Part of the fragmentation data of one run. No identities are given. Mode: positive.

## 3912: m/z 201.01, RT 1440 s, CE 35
big peaks, 30-100% at m/z 154.97.
mid-size peaks, 5-30% at m/z 159.94; 185.81.
small peaks, 0-5% at m/z 182.93.

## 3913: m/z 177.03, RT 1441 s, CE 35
big peaks, 30-100% at m/z 134.96.
mid-size peaks, 5-30% at m/z 149.14; 159.07; 168.44.
small peaks, 0-5% at m/z 121.12; 135.96.

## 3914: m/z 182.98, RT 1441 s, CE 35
big peaks, 30-100% at m/z 141.90.
mid-size peaks, 5-30% at m/z 138.96.
small peaks, 0-5% at m/z 123.07.

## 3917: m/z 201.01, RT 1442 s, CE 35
big peaks, 30-100% at m/z 154.98.
mid-size peaks, 5-30% at m/z 159.87; 182.91; 185.77.

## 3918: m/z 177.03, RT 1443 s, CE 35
big peaks, 30-100% at m/z 134.93.
mid-size peaks, 5-30% at m/z 135.97; 149.03; 159.08.
small peaks, 0-5% at m/z 168.11; 168.78.

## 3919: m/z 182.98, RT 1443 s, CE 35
big peaks, 30-100% at m/z 141.92.
mid-size peaks, 5-30% at m/z 139.05.
small peaks, 0-5% at m/z 123.06.

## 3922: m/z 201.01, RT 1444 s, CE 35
big peaks, 30-100% at m/z 154.97.
mid-size peaks, 5-30% at m/z 159.97; 185.81.
small peaks, 0-5% at m/z 183.06.

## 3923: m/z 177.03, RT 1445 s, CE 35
big peaks, 30-100% at m/z 134.99.
mid-size peaks, 5-30% at m/z 149.07; 158.98.
small peaks, 0-5% at m/z 136.04; 168.84.

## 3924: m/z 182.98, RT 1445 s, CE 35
big peaks, 30-100% at m/z 141.91.
mid-size peaks, 5-30% at m/z 138.97.
small peaks, 0-5% at m/z 123.12.

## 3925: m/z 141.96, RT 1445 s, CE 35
big peaks, 30-100% at m/z 97.92.
mid-size peaks, 5-30% at m/z 113.97.
small peaks, 0-5% at m/z 121.41; 124.00.

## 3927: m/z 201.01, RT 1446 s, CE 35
big peaks, 30-100% at m/z 155.02.
mid-size peaks, 5-30% at m/z 159.94; 185.77.
small peaks, 0-5% at m/z 183.01.

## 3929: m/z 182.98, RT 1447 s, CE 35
big peaks, 30-100% at m/z 141.86.
mid-size peaks, 5-30% at m/z 139.02.
small peaks, 0-5% at m/z 123.11.

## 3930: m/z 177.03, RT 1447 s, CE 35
big peaks, 30-100% at m/z 134.97.
mid-size peaks, 5-30% at m/z 149.10; 159.00.
small peaks, 0-5% at m/z 136.00.

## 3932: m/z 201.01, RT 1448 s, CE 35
big peaks, 30-100% at m/z 154.99.
mid-size peaks, 5-30% at m/z 159.92; 185.77.
small peaks, 0-5% at m/z 183.01.

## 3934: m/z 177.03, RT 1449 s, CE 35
big peaks, 30-100% at m/z 134.92.
mid-size peaks, 5-30% at m/z 149.08; 159.08.
small peaks, 0-5% at m/z 121.19; 136.01; 168.67.

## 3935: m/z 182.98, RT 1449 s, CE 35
big peaks, 30-100% at m/z 141.92.
mid-size peaks, 5-30% at m/z 139.02.
small peaks, 0-5% at m/z 123.07; 165.05.

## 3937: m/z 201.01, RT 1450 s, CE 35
big peaks, 30-100% at m/z 154.97.
mid-size peaks, 5-30% at m/z 160.09; 185.78.
small peaks, 0-5% at m/z 182.97.

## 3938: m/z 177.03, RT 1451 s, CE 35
big peaks, 30-100% at m/z 134.96.
mid-size peaks, 5-30% at m/z 149.05; 159.07.
small peaks, 0-5% at m/z 136.01.

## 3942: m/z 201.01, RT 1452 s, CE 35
big peaks, 30-100% at m/z 154.99.
mid-size peaks, 5-30% at m/z 159.97; 185.76.
small peaks, 0-5% at m/z 182.96.

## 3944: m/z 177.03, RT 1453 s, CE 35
big peaks, 30-100% at m/z 134.95.
mid-size peaks, 5-30% at m/z 148.98; 159.07; 168.48.
small peaks, 0-5% at m/z 135.96.

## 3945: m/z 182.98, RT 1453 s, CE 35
big peaks, 30-100% at m/z 141.92.
mid-size peaks, 5-30% at m/z 138.97.
small peaks, 0-5% at m/z 123.12; 165.02.

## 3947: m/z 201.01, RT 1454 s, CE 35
big peaks, 30-100% at m/z 154.96.
mid-size peaks, 5-30% at m/z 160.05; 185.82.
small peaks, 0-5% at m/z 183.01.

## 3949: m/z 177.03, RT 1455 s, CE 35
big peaks, 30-100% at m/z 134.91.
mid-size peaks, 5-30% at m/z 149.01; 159.07.
small peaks, 0-5% at m/z 136.03.

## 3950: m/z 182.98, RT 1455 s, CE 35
big peaks, 30-100% at m/z 141.94.
mid-size peaks, 5-30% at m/z 139.00.
small peaks, 0-5% at m/z 123.15.

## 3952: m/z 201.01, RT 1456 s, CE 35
big peaks, 30-100% at m/z 154.99.
mid-size peaks, 5-30% at m/z 159.99; 182.95; 185.74.

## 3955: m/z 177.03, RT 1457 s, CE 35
big peaks, 30-100% at m/z 134.92.
mid-size peaks, 5-30% at m/z 149.04; 159.08.
small peaks, 0-5% at m/z 135.94.

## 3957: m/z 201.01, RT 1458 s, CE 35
big peaks, 30-100% at m/z 154.97.
mid-size peaks, 5-30% at m/z 159.94; 185.89.
small peaks, 0-5% at m/z 183.02.

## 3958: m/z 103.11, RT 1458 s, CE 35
big peaks, 30-100% at m/z 81.84; 85.01; 86.10.
mid-size peaks, 5-30% at m/z 59.25; 60.21; 82.55; 91.18.

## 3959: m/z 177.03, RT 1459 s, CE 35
big peaks, 30-100% at m/z 134.92.
mid-size peaks, 5-30% at m/z 149.13; 159.05.

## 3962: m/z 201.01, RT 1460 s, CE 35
big peaks, 30-100% at m/z 154.97.
mid-size peaks, 5-30% at m/z 159.93; 185.79.
small peaks, 0-5% at m/z 182.94.

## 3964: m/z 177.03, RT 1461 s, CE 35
big peaks, 30-100% at m/z 134.93.
mid-size peaks, 5-30% at m/z 149.06; 159.00.

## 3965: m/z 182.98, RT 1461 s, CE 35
big peaks, 30-100% at m/z 141.91.
mid-size peaks, 5-30% at m/z 139.03.
small peaks, 0-5% at m/z 123.10; 165.01.

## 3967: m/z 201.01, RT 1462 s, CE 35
big peaks, 30-100% at m/z 154.98.
mid-size peaks, 5-30% at m/z 160.03; 185.85.
small peaks, 0-5% at m/z 183.00.

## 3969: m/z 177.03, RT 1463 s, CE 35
big peaks, 30-100% at m/z 134.93.
mid-size peaks, 5-30% at m/z 149.10; 159.05.
small peaks, 0-5% at m/z 135.99; 168.79.

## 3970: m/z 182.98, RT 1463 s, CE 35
big peaks, 30-100% at m/z 141.94.
mid-size peaks, 5-30% at m/z 138.99.
small peaks, 0-5% at m/z 123.18; 165.05.

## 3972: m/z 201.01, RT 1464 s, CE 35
big peaks, 30-100% at m/z 154.94.
mid-size peaks, 5-30% at m/z 159.95; 182.95; 185.88.

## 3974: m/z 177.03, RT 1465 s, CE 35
big peaks, 30-100% at m/z 134.95.
mid-size peaks, 5-30% at m/z 148.98; 158.99.

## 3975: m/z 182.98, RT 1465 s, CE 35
big peaks, 30-100% at m/z 141.93.
mid-size peaks, 5-30% at m/z 139.06.
small peaks, 0-5% at m/z 123.10; 165.11.

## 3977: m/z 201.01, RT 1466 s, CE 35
big peaks, 30-100% at m/z 154.97.
mid-size peaks, 5-30% at m/z 159.93; 182.96; 185.82.

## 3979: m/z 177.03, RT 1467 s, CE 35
big peaks, 30-100% at m/z 134.91.
mid-size peaks, 5-30% at m/z 148.94; 159.02.
small peaks, 0-5% at m/z 135.88.

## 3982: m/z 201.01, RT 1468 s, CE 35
big peaks, 30-100% at m/z 154.95.
mid-size peaks, 5-30% at m/z 159.91; 182.94; 185.75.

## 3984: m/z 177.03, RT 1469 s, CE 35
big peaks, 30-100% at m/z 135.03.
mid-size peaks, 5-30% at m/z 149.12; 158.99.

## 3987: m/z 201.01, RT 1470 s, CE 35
big peaks, 30-100% at m/z 154.99.
mid-size peaks, 5-30% at m/z 159.89; 185.76.
small peaks, 0-5% at m/z 182.95.

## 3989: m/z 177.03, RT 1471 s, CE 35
big peaks, 30-100% at m/z 134.93.
mid-size peaks, 5-30% at m/z 149.02; 159.12.

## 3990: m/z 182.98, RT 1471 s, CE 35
big peaks, 30-100% at m/z 141.92.
mid-size peaks, 5-30% at m/z 139.06.
small peaks, 0-5% at m/z 123.08; 165.03.

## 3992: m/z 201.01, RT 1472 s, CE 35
big peaks, 30-100% at m/z 154.96.
mid-size peaks, 5-30% at m/z 159.86; 185.77.
small peaks, 0-5% at m/z 183.01.

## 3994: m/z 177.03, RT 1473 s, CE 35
big peaks, 30-100% at m/z 134.91.
mid-size peaks, 5-30% at m/z 149.07; 159.03.

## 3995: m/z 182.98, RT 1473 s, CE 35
big peaks, 30-100% at m/z 141.92.
mid-size peaks, 5-30% at m/z 138.97.
small peaks, 0-5% at m/z 123.07; 165.12.

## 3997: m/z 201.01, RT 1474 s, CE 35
big peaks, 30-100% at m/z 154.99.
mid-size peaks, 5-30% at m/z 160.04; 182.97; 185.85.

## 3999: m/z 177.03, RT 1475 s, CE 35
big peaks, 30-100% at m/z 134.92.
mid-size peaks, 5-30% at m/z 148.99; 159.16.
small peaks, 0-5% at m/z 121.10.

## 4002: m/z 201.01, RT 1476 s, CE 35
big peaks, 30-100% at m/z 154.98.
mid-size peaks, 5-30% at m/z 160.05; 183.11; 185.77.

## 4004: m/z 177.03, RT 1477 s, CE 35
big peaks, 30-100% at m/z 134.92.
mid-size peaks, 5-30% at m/z 149.09; 159.09.

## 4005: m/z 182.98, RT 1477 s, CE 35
big peaks, 30-100% at m/z 141.91.
mid-size peaks, 5-30% at m/z 138.97.
small peaks, 0-5% at m/z 123.04; 165.10.

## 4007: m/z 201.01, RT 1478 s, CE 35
big peaks, 30-100% at m/z 154.97.
mid-size peaks, 5-30% at m/z 159.91; 185.81.
small peaks, 0-5% at m/z 183.09.

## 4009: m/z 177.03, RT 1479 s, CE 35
big peaks, 30-100% at m/z 134.94.
mid-size peaks, 5-30% at m/z 149.03; 158.99.
small peaks, 0-5% at m/z 136.02.

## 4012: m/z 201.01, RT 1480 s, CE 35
big peaks, 30-100% at m/z 154.96.
mid-size peaks, 5-30% at m/z 160.01; 182.98; 185.85.

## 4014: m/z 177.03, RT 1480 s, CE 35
big peaks, 30-100% at m/z 134.88.
mid-size peaks, 5-30% at m/z 148.95; 159.05.

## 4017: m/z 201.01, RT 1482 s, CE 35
big peaks, 30-100% at m/z 154.96.
mid-size peaks, 5-30% at m/z 159.82; 182.96; 185.81.

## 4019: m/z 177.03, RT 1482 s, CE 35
big peaks, 30-100% at m/z 134.94.
mid-size peaks, 5-30% at m/z 149.02; 159.14.
small peaks, 0-5% at m/z 131.07.

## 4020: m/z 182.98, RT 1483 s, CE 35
big peaks, 30-100% at m/z 141.93.
mid-size peaks, 5-30% at m/z 138.98.
small peaks, 0-5% at m/z 123.08; 165.04.

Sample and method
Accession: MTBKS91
